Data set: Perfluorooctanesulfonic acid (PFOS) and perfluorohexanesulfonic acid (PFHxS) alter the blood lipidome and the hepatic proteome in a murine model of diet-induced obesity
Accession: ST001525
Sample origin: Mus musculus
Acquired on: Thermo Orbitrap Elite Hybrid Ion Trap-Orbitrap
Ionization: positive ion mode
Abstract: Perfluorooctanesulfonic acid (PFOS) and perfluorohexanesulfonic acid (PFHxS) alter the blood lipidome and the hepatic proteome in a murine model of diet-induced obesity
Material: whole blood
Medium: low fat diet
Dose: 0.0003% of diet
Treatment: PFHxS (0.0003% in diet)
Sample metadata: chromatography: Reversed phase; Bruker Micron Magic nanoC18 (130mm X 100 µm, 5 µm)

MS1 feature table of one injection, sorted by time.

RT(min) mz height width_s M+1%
51.77 364.261 9.5e3 98 -
51.84 376.395 6.9e3 102 -
51.98 365.264 2.1e3 85 -
51.98 507.247 1.7e3 36 -
52.04 568.338 1.3e4 29 28
52.04 371.162 5.6e3 59 19
52.04 550.327 4.9e3 29 30
52.04 590.319 1.7e3 17 -
52.04 354.347 1.4e3 44 -
52.12 367.320 3.3e3 98 -
52.12 385.178 3.2e3 111 -
52.12 430.912 2.4e3 33 -
52.12 800.578 1.8e3 106 -
52.25 449.149 1.1e4 23 19
52.25 378.095 1.9e3 59 -
52.32 357.146 5.5e3 52 -
52.32 493.112 2.4e3 18 -
52.32 677.296 1.3e3 88 -
52.32 363.196 1.2e3 64 -
52.34 495.128 1.1e4 51 20
52.34 361.273 2.5e3 79 -
52.34 439.341 1.9e3 109 -
52.34 601.087 1.3e3 14 -
52.34 632.352 1.2e3 14 -
52.34 409.175 1.1e3 14 -
52.42 387.193 7.1e3 40 20
52.42 598.060 1.2e3 37 -
52.42 624.504 1.1e3 35 -
52.49 377.091 1.2e4 73 -
52.49 464.314 8.8e3 51 20
52.49 610.370 7.3e3 80 35
52.49 351.131 4.0e3 36 -
52.49 459.248 3.5e3 47 -
52.49 654.552 2.1e3 100 -
52.49 371.264 1.9e3 37 -
52.49 575.094 1.2e3 28 -
52.49 490.329 1.2e3 35 -
52.49 367.194 1.1e3 28 -
52.55 575.502 5.5e3 76 -
52.55 392.157 4.5e3 37 -
52.55 579.523 3.0e3 92 -
52.55 369.140 2.7e3 36 -
52.55 608.558 1.8e3 75 -
52.55 481.262 1.7e3 35 -
52.55 464.350 1.7e3 40 -
52.55 599.252 1.5e3 84 -
52.55 406.172 1.3e3 30 -
52.55 755.538 1.1e3 44 -
52.55 359.239 1.0e3 40 -
52.63 418.880 8.8e3 37 -
52.63 506.360 7.7e3 55 27
52.63 365.145 2.6e3 35 -
52.63 465.250 2.2e3 43 -
52.63 379.161 1.7e3 31 -
52.63 367.882 1.3e3 21 -
52.71 544.908 1.0e4 50 -
52.71 579.917 5.8e3 37 -
52.71 436.890 4.6e3 42 -
52.71 653.548 4.0e3 102 -
52.78 528.344 1.0e4 77 29
52.78 627.533 6.2e3 160 41
52.78 459.906 5.8e3 58 -
52.78 726.194 5.6e3 108 48
52.78 549.487 5.0e3 77 43
52.78 655.314 4.4e3 92 37
52.78 631.564 4.3e3 110 46
52.78 568.264 4.1e3 38 -
52.78 507.121 4.1e3 63 -
52.78 546.282 3.9e3 76 35
52.78 569.540 3.5e3 73 -
52.78 441.240 3.5e3 20 -
52.78 597.059 3.1e3 67 -
52.78 597.928 2.8e3 57 -
52.78 696.278 2.6e3 37 -
52.78 625.085 2.5e3 48 -
52.78 576.505 2.2e3 85 -
52.78 479.187 1.8e3 25 -
52.78 601.518 1.7e3 88 -
52.78 741.474 1.7e3 48 -
52.78 408.909 1.3e3 37 -
52.78 580.360 1.2e3 71 -
52.78 546.249 1.1e3 22 -
52.78 608.355 1.1e3 35 -
52.84 566.321 1.3e4 34 29
52.84 629.549 3.2e3 85 45
52.84 911.143 2.8e3 71 -
52.84 425.288 2.7e3 92 -
52.84 528.271 2.7e3 29 -
52.84 625.518 2.3e3 88 49
52.84 483.248 2.1e3 114 -
52.84 477.917 1.8e3 52 -
52.84 569.341 1.1e3 31 -
52.91 912.523 8.0e3 62 46
52.91 812.539 5.7e3 125 46
52.91 511.388 5.4e3 37 29
52.91 648.278 4.1e3 46 31
52.91 784.508 3.7e3 125 49
52.91 399.770 3.7e3 81 -
52.91 740.521 3.2e3 130 50
52.91 424.897 2.7e3 60 -
